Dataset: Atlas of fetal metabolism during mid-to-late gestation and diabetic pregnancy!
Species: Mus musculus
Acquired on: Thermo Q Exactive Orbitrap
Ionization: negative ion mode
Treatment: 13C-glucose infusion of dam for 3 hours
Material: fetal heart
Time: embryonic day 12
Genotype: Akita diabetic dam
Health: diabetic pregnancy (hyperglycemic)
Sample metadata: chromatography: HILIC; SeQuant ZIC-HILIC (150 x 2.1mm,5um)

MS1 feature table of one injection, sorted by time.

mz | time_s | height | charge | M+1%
155.1065 | 105 | 3.1e6 | - | -
328.2488 | 105 | 2.0e6 | 1 | 16
280.3200 | 105 | 1.3e6 | - | -
199.1330 | 105 | 1.2e6 | - | -
255.2811 | 105 | 9.1e5 | - | -
283.3206 | 105 | 6.9e5 | - | -
241.1442 | 105 | 6.5e5 | - | -
584.3562 | 105 | 5.8e5 | - | -
356.1710 | 105 | 5.0e5 | - | -
460.3271 | 105 | 4.5e5 | - | -
215.1645 | 105 | 4.3e5 | - | -
273.1342 | 105 | 4.3e5 | - | -
287.2222 | 105 | 4.1e5 | - | -
151.0388 | 105 | 3.7e5 | - | -
257.1389 | 105 | 3.5e5 | - | -
197.1174 | 105 | 3.3e5 | - | -
323.2336 | 105 | 3.1e5 | - | -
143.1065 | 108 | 6.1e7 | 1 | 7
556.3243 | 108 | 1.3e6 | 1 | 32
280.1422 | 108 | 7.4e5 | - | -
227.1282 | 108 | 7.1e5 | - | -
358.1867 | 108 | 6.4e5 | - | -
99.0438 | 108 | 6.4e5 | - | -
155.0701 | 108 | 6.1e5 | - | -
580.3244 | 108 | 5.2e5 | - | -
299.2220 | 108 | 5.1e5 | - | -
159.1378 | 108 | 3.4e5 | - | -
604.3241 | 108 | 3.3e5 | - | -
460.1602 | 108 | 3.2e5 | - | -
163.0753 | 111 | 1.2e7 | 1 | 11
148.9513 | 111 | 6.0e6 | - | -
233.0760 | 111 | 5.3e6 | 2 | 24
239.1759 | 111 | 3.7e6 | 1 | 16
170.1175 | 111 | 2.3e6 | 1 | 13
141.0908 | 111 | 2.0e6 | - | -
242.1756 | 111 | 2.0e6 | - | -
467.1595 | 111 | 1.8e6 | 1 | 19
185.1172 | 111 | 1.2e6 | - | -
202.0535 | 111 | 7.5e5 | - | -
433.1499 | 111 | 6.3e5 | - | -
341.2800 | 111 | 6.1e5 | - | -
201.1488 | 111 | 5.4e5 | - | -
143.0702 | 111 | 5.3e5 | - | -
121.0282 | 113 | 3.7e6 | 1 | 7
431.1339 | 113 | 3.2e6 | 1 | 25
415.1392 | 113 | 1.7e6 | 1 | 26
227.1760 | 113 | 1.2e6 | - | -
142.0987 | 113 | 1.1e6 | - | -
253.0715 | 113 | 1.0e6 | - | -
232.0682 | 113 | 9.9e5 | - | -
465.1436 | 113 | 9.1e5 | 1 | 19
285.2064 | 113 | 8.2e5 | - | -
213.1123 | 113 | 5.2e5 | - | -
156.1017 | 113 | 4.0e5 | - | -
129.0908 | 116 | 1.1e7 | 1 | 8
190.1439 | 116 | 1.0e7 | 1 | 9
171.1015 | 116 | 1.8e6 | - | -
300.1812 | 116 | 1.7e6 | - | -
188.0377 | 116 | 1.4e6 | - | -
127.0751 | 116 | 9.5e5 | - | -
159.1014 | 116 | 7.8e5 | - | -
187.1329 | 116 | 7.3e5 | - | -
165.0181 | 116 | 6.8e5 | - | -
145.0858 | 116 | 6.5e5 | - | -
285.1257 | 116 | 6.1e5 | - | -
360.2386 | 116 | 5.7e5 | - | -
173.1172 | 116 | 5.5e5 | - | -
311.0767 | 116 | 5.4e5 | - | -
228.1599 | 116 | 4.8e5 | - | -
169.0859 | 116 | 4.7e5 | - | -
164.9769 | 116 | 4.5e5 | - | -
201.1122 | 116 | 4.2e5 | - | -
145.1221 | 116 | 4.1e5 | - | -
183.1016 | 116 | 3.1e5 | - | -
154.0860 | 116 | 3.1e5 | - | -
199.1443 | 119 | 2.6e7 | 1 | 10
115.0752 | 119 | 2.0e7 | 1 | 6
275.0686 | 119 | 4.9e6 | - | -
129.0544 | 119 | 2.4e6 | - | -
254.1158 | 119 | 2.2e6 | - | -
299.1132 | 119 | 1.9e6 | - | -
181.1336 | 119 | 1.9e6 | - | -
157.0858 | 119 | 1.5e6 | - | -
207.0112 | 119 | 1.5e6 | - | -
273.1276 | 119 | 1.4e6 | - | -
283.1185 | 119 | 9.8e5 | - | -
257.1753 | 119 | 9.1e5 | - | -
243.1597 | 119 | 8.5e5 | - | -
202.1076 | 119 | 7.9e5 | - | -
271.1915 | 119 | 6.6e5 | - | -
113.0595 | 119 | 4.7e5 | - | -
258.1706 | 119 | 4.5e5 | - | -
185.0809 | 119 | 4.3e5 | - | -
200.1282 | 119 | 3.7e5 | - | -
685.4334 | 119 | 3.2e5 | - | -
135.0438 | 122 | 2.2e7 | 1 | 8
199.0061 | 122 | 3.5e5 | - | -
103.0387 | 125 | 7.9e5 | - | -
137.0232 | 128 | 3.4e5 | - | -
148.9997 | 131 | 4.7e6 | 1 | 3
179.0104 | 131 | 7.0e5 | - | -
91.0207 | 131 | 6.0e5 | - | -
172.9903 | 131 | 3.7e5 | - | -
665.3003 | 131 | 3.2e5 | - | -
101.0594 | 134 | 2.6e6 | 1 | 6
121.0123 | 139 | 2.1e6 | - | -
121.0326 | 145 | 3.7e6 | 1 | 8
121.0629 | 145 | 1.9e6 | 1 | 9
121.0221 | 145 | 1.1e6 | - | -
121.0094 | 145 | 1.0e6 | - | -
121.0352 | 145 | 7.4e5 | - | -
121.0281 | 148 | 4.9e8 | 1 | 8
186.1125 | 148 | 1.4e6 | - | -
77.0381 | 148 | 1.1e6 | 1 | 6
99.0438 | 148 | 3.9e5 | - | -
121.0132 | 152 | 4.6e6 | 1 | 8
121.0418 | 152 | 4.4e6 | 1 | 10
121.0317 | 152 | 3.4e6 | 1 | 8
120.9924 | 152 | 2.5e6 | 1 | 8
121.0371 | 152 | 1.2e6 | - | -
121.0208 | 152 | 7.6e5 | 1 | 11
154.9973 | 152 | 3.8e5 | - | -
121.0456 | 158 | 1.4e6 | 1 | 14
121.0477 | 158 | 7.1e5 | - | -
121.0497 | 158 | 3.2e5 | - | -
121.0430 | 161 | 4.4e6 | - | -
121.0639 | 161 | 1.7e6 | - | -
87.0438 | 161 | 1.4e6 | - | -
117.0544 | 161 | 9.7e5 | 1 | 7
121.0245 | 164 | 2.0e6 | - | -
194.0118 | 164 | 6.6e5 | - | -
121.0139 | 167 | 3.2e6 | 1 | 8
121.0414 | 170 | 2.2e6 | - | -
87.0438 | 170 | 1.9e6 | 1 | 4
121.0146 | 174 | 1.7e6 | 1 | 15
120.9934 | 174 | 9.4e5 | - | -
85.0281 | 180 | 4.3e5 | - | -
217.0030 | 186 | 1.3e6 | 1 | 5
133.9904 | 189 | 9.0e5 | 1 | 4
136.9979 | 189 | 5.2e5 | 1 | 5
103.0387 | 195 | 2.8e6 | - | -
111.0187 | 198 | 8.5e5 | 1 | 9
166.0532 | 214 | 3.5e6 | - | -
437.2131 | 214 | 3.8e5 | 1 | 21
87.0074 | 214 | 3.7e5 | 1 | 9
218.1027 | 217 | 7.3e6 | 1 | 9
73.0281 | 217 | 6.3e5 | 1 | 4
134.0459 | 220 | 4.7e5 | - | -
130.0497 | 227 | 4.2e5 | 1 | 7
166.0169 | 233 | 1.9e6 | 1 | 6
185.0125 | 236 | 3.0e5 | 2 | 20
103.0387 | 240 | 4.1e6 | 1 | 5
89.0230 | 240 | 1.1e6 | - | -
298.1056 | 240 | 3.1e5 | - | -
92.0331 | 243 | 1.4e6 | - | -
181.0496 | 243 | 8.3e5 | 1 | 9
196.0276 | 243 | 7.6e5 | 1 | 7
164.0706 | 246 | 3.7e6 | 1 | 5
90.0264 | 246 | 1.5e6 | - | -
160.0603 | 246 | 7.0e5 | 1 | 6
82.9528 | 246 | 3.7e5 | - | -
178.0169 | 249 | 4.5e6 | 1 | 6
166.0532 | 249 | 3.8e6 | - | -
135.0650 | 252 | 3.7e6 | 1 | 5
89.0149 | 252 | 4.8e5 | - | -
92.0331 | 256 | 1.8e7 | 1 | 0
130.0860 | 256 | 8.9e5 | - | -
89.0130 | 256 | 5.9e5 | - | -
89.0230 | 259 | 6.1e7 | 1 | 0
92.0331 | 259 | 1.9e7 | 1 | 0
90.0264 | 259 | 6.6e6 | 1 | 0
166.0532 | 259 | 4.0e6 | 1 | 6
89.0139 | 262 | 5.2e5 | 1 | 14
187.0409 | 265 | 1.2e6 | 1 | 19
190.0509 | 265 | 7.1e5 | 1 | 12
360.0709 | 265 | 4.1e5 | 1 | 15
89.0007 | 265 | 4.1e5 | 1 | 10
135.0300 | 265 | 3.8e5 | 1 | 8
152.0010 | 268 | 8.6e5 | - | -
89.0325 | 268 | 5.3e5 | 1 | 5
89.0261 | 268 | 3.1e5 | - | -
89.0231 | 271 | 4.3e7 | - | -
130.0860 | 275 | 6.3e6 | 1 | 6
152.0011 | 278 | 3.6e6 | 1 | 3
128.0340 | 281 | 1.1e6 | 1 | 7
202.1076 | 281 | 3.0e5 | 1 | 11
217.0822 | 288 | 4.9e5 | 1 | 17
146.9648 | 291 | 2.1e6 | - | -
273.0759 | 291 | 4.0e5 | - | -
155.0087 | 294 | 1.5e6 | - | -
111.0187 | 294 | 6.0e5 | - | -
178.0711 | 294 | 5.9e5 | 1 | 7
116.0704 | 294 | 5.1e5 | 1 | 5
156.0120 | 297 | 3.2e5 | - | -
148.0426 | 300 | 1.5e6 | 1 | 5
139.0136 | 306 | 5.4e5 | 1 | 5
146.0447 | 309 | 2.8e6 | 1 | 5
203.0817 | 309 | 1.5e6 | - | -
373.0023 | 316 | 5.4e5 | 1 | 12
124.9901 | 319 | 5.6e5 | - | -
407.0676 | 325 | 6.7e5 | 1 | 12
221.0188 | 325 | 6.1e5 | 1 | 6
410.1248 | 325 | 5.8e5 | 1 | 15
477.0590 | 325 | 3.3e5 | 1 | 13
199.0367 | 328 | 6.1e7 | 1 | 6
399.0819 | 328 | 2.7e7 | 1 | 11
421.0639 | 328 | 9.1e5 | 1 | 11
621.1086 | 328 | 7.4e5 | 1 | 18
391.0642 | 335 | 2.8e6 | 1 | 12
383.0462 | 335 | 5.6e5 | 1 | 13
191.0188 | 338 | 7.0e6 | 1 | 7
116.0704 | 338 | 3.9e6 | 1 | 5
243.0617 | 338 | 4.4e5 | 1 | 11
129.0180 | 341 | 2.9e6 | 1 | 5
443.1065 | 341 | 3.4e5 | 1 | 16
187.0966 | 347 | 9.2e5 | 1 | 9
376.1178 | 350 | 7.9e5 | 1 | 18
373.0023 | 350 | 7.1e5 | 1 | 12
294.9929 | 350 | 3.5e5 | - | -
114.0548 | 360 | 6.7e6 | 1 | 5
149.0443 | 363 | 5.6e5 | 1 | 5
151.0599 | 363 | 4.2e5 | 1 | 7
172.9569 | 363 | 3.1e5 | - | -
105.0180 | 363 | 3.1e5 | 1 | 4
180.0656 | 366 | 2.9e6 | 1 | 9
202.0477 | 366 | 3.1e5 | 1 | 8
120.0653 | 369 | 1.5e6 | 1 | 3
94.9793 | 373 | 2.0e6 | - | -
136.0320 | 373 | 7.8e5 | - | -
139.0420 | 373 | 7.0e5 | - | -
138.0386 | 373 | 3.4e5 | - | -
341.1711 | 373 | 3.0e5 | 1 | 16
264.0893 | 376 | 3.2e5 | 1 | 15
222.0976 | 379 | 2.3e6 | 1 | 8
101.0231 | 379 | 1.6e6 | 1 | 4
139.0420 | 379 | 9.6e5 | - | -
220.1183 | 379 | 4.6e5 | 1 | 10
173.0921 | 383 | 1.2e6 | 1 | 7
164.0376 | 383 | 5.7e5 | - | -
362.1023 | 386 | 3.2e5 | 1 | 14
163.0237 | 389 | 5.0e6 | 1 | 5
287.0518 | 389 | 1.3e6 | 1 | 13
103.0024 | 389 | 8.5e5 | 1 | 3
315.0927 | 392 | 3.1e5 | 1 | 18
102.0547 | 392 | 3.1e5 | - | -
135.0286 | 395 | 1.4e7 | - | -
173.0809 | 395 | 5.6e5 | 1 | 8
197.0211 | 395 | 4.2e5 | 1 | 6
96.9684 | 402 | 2.8e6 | - | -
181.0708 | 402 | 1.1e6 | 1 | 14
325.0940 | 402 | 3.2e5 | 1 | 16
262.9955 | 405 | 3.3e5 | 1 | 13
165.0393 | 408 | 1.8e6 | 1 | 6
260.9975 | 408 | 3.1e5 | - | -
96.9684 | 412 | 9.9e6 | 1 | 1
217.0477 | 412 | 4.7e6 | 1 | 12
129.0180 | 412 | 1.5e6 | 1 | 5
246.0566 | 412 | 1.1e6 | - | -
223.0678 | 412 | 9.5e5 | - | -
208.9338 | 412 | 7.7e5 | - | -
320.0923 | 412 | 4.9e5 | 1 | 23
288.9925 | 412 | 4.9e5 | 1 | 10
324.1156 | 412 | 4.8e5 | - | -
92.9267 | 412 | 4.1e5 | - | -
225.0648 | 412 | 3.4e5 | - | -
282.1190 | 412 | 3.3e5 | 1 | 19
94.9237 | 412 | 3.2e5 | - | -
210.9308 | 412 | 3.1e5 | - | -
245.0428 | 415 | 8.8e6 | 1 | 11
280.1034 | 415 | 1.5e6 | 1 | 23
248.0532 | 415 | 8.2e5 | - | -
286.1236 | 415 | 5.9e5 | - | -
157.0355 | 415 | 5.7e5 | - | -
209.0658 | 415 | 5.5e5 | 1 | 10
250.0928 | 415 | 5.1e5 | 1 | 27
249.0562 | 415 | 3.5e5 | 1 | 20
242.0335 | 418 | 8.5e5 | 1 | 6
308.0984 | 418 | 3.4e5 | 1 | 14
118.0497 | 421 | 3.6e6 | 1 | 4
275.0537 | 421 | 1.6e6 | 1 | 10
115.0024 | 424 | 1.3e6 | 1 | 4
197.8070 | 424 | 3.7e5 | - | -
133.0508 | 424 | 3.1e5 | - | -
292.0720 | 427 | 1.7e6 | 1 | 8
242.0794 | 427 | 6.3e5 | - | -
288.1198 | 427 | 4.4e5 | 1 | 19
195.0501 | 430 | 2.1e7 | 1 | 7
383.0991 | 430 | 7.1e5 | 1 | 26
197.0211 | 430 | 4.2e5 | - | -
389.1197 | 430 | 3.2e5 | - | -
215.0321 | 433 | 2.3e7 | 1 | 19
221.0522 | 433 | 9.9e6 | - | -
318.0953 | 433 | 5.4e6 | 1 | 10
223.0492 | 433 | 3.2e6 | - | -
171.0053 | 433 | 3.0e6 | 1 | 3
218.0420 | 433 | 2.3e6 | - | -
381.0715 | 433 | 1.7e6 | 1 | 12
190.0314 | 433 | 1.4e6 | 2 | 11
220.0487 | 433 | 9.2e5 | - | -
154.0609 | 433 | 9.1e5 | - | -
219.0359 | 433 | 9.0e5 | - | -
220.0392 | 433 | 7.7e5 | 1 | 21
256.0951 | 433 | 4.6e5 | - | -
298.1139 | 433 | 3.9e5 | 1 | 28
222.0458 | 433 | 3.2e5 | - | -
155.0086 | 433 | 3.2e5 | - | -
387.1643 | 433 | 3.0e5 | - | -
381.1095 | 437 | 1.3e6 | 1 | 8
130.0497 | 437 | 1.2e6 | 1 | 6
310.1249 | 437 | 3.1e5 | 1 | 24
130.0609 | 440 | 2.5e6 | 1 | 4
179.0550 | 440 | 1.3e6 | 1 | 17
89.0230 | 440 | 1.3e6 | 1 | 13
367.1041 | 440 | 8.3e5 | 1 | 40
373.1245 | 440 | 7.6e5 | 1 | 20
101.0231 | 440 | 7.0e5 | - | -
185.0752 | 440 | 5.8e5 | - | -
92.0331 | 440 | 5.7e5 | - | -
71.0125 | 440 | 4.0e5 | - | -
364.0914 | 440 | 3.6e5 | 1 | 13
505.1052 | 440 | 3.4e5 | - | -
124.0209 | 443 | 1.9e6 | 1 | 2
124.0101 | 443 | 9.3e5 | 1 | 12
91.0491 | 443 | 8.1e5 | - | -
113.0231 | 443 | 7.2e5 | - | -
123.9681 | 443 | 6.3e5 | - | -
123.9887 | 443 | 6.1e5 | - | -
119.0337 | 443 | 5.3e5 | 1 | 16
123.9864 | 443 | 3.8e5 | - | -
118.0398 | 443 | 3.6e5 | - | -
88.0391 | 446 | 6.0e6 | 1 | 6
304.0703 | 446 | 5.4e6 | 1 | 22
310.0904 | 446 | 2.2e6 | 1 | 3
123.9920 | 446 | 1.4e6 | 1 | 3
124.0011 | 446 | 1.2e6 | - | -
124.0023 | 446 | 1.1e6 | - | -
307.0803 | 446 | 5.6e5 | 1 | 22
124.0060 | 449 | 1.9e8 | 1 | 0
249.0215 | 449 | 1.6e7 | 1 | 4
125.0093 | 449 | 4.1e6 | - | -
499.0504 | 449 | 1.4e6 | 1 | 13
125.0054 | 449 | 1.3e6 | - | -
79.9555 | 449 | 1.3e6 | - | -
624.0648 | 449 | 7.4e5 | 1 | 17
123.9907 | 452 | 1.7e6 | 1 | 3
124.0239 | 452 | 7.6e5 | - | -
125.0031 | 452 | 5.7e5 | - | -
874.0941 | 452 | 3.9e5 | 1 | 34
108.0111 | 455 | 1.1e6 | - | -
749.0795 | 455 | 5.7e5 | 1 | 22
124.0249 | 455 | 5.2e5 | - | -
124.0436 | 455 | 4.7e5 | - | -
127.0500 | 455 | 3.7e5 | - | -
145.0606 | 458 | 1.3e7 | 1 | 10
346.0551 | 458 | 1.7e6 | 1 | 11
121.0282 | 458 | 1.5e6 | 1 | 7
123.9694 | 458 | 4.0e5 | - | -
270.0762 | 458 | 3.9e5 | 1 | 12
270.0650 | 458 | 3.7e5 | 1 | 25
124.0151 | 458 | 3.6e5 | - | -
471.0694 | 458 | 3.0e5 | 1 | 17
165.0182 | 461 | 6.1e6 | 1 | 8
662.1008 | 461 | 3.2e6 | 1 | 26
787.1155 | 461 | 4.5e5 | 1 | 33
540.0527 | 461 | 4.1e5 | 1 | 19
131.0449 | 464 | 2.5e6 | 1 | 5
271.0037 | 464 | 8.1e5 | - | -
218.0662 | 467 | 7.0e5 | 1 | 24
417.0944 | 470 | 3.7e5 | - | -
411.0742 | 473 | 9.1e5 | 1 | 23
149.0546 | 477 | 8.1e5 | 1 | 10
231.0616 | 477 | 6.0e5 | 1 | 11
263.0088 | 477 | 5.9e5 | - | -
286.0599 | 480 | 2.9e7 | 1 | 22
292.0800 | 480 | 1.2e7 | 1 | 2
96.9683 | 480 | 6.3e6 | - | -
289.0699 | 480 | 3.2e6 | 1 | 21
166.0168 | 480 | 2.0e6 | 1 | 9
128.0340 | 480 | 1.5e6 | - | -
291.0766 | 480 | 1.2e6 | - | -
188.0554 | 480 | 1.1e6 | 1 | 12
168.0235 | 480 | 8.6e5 | - | -
161.0443 | 480 | 5.3e5 | - | -
214.0478 | 483 | 2.5e6 | 1 | 5
104.0340 | 483 | 1.5e6 | 1 | 10
261.0725 | 483 | 6.0e5 | 1 | 15
307.0730 | 483 | 5.1e5 | 1 | 11
150.0581 | 486 | 7.2e5 | 1 | 12
469.1252 | 486 | 7.1e5 | 1 | 27
200.0555 | 486 | 6.7e5 | - | -
146.0245 | 486 | 6.2e5 | - | -
166.0281 | 486 | 3.9e5 | - | -
146.0505 | 486 | 3.6e5 | 1 | 18
74.0234 | 486 | 3.5e5 | - | -
147.0419 | 486 | 3.0e5 | - | -
146.0446 | 489 | 6.8e7 | - | -
147.0480 | 489 | 1.7e7 | - | -
244.0586 | 489 | 1.4e7 | 1 | 7
148.0514 | 489 | 1.3e7 | - | -
96.9683 | 489 | 9.5e6 | - | -
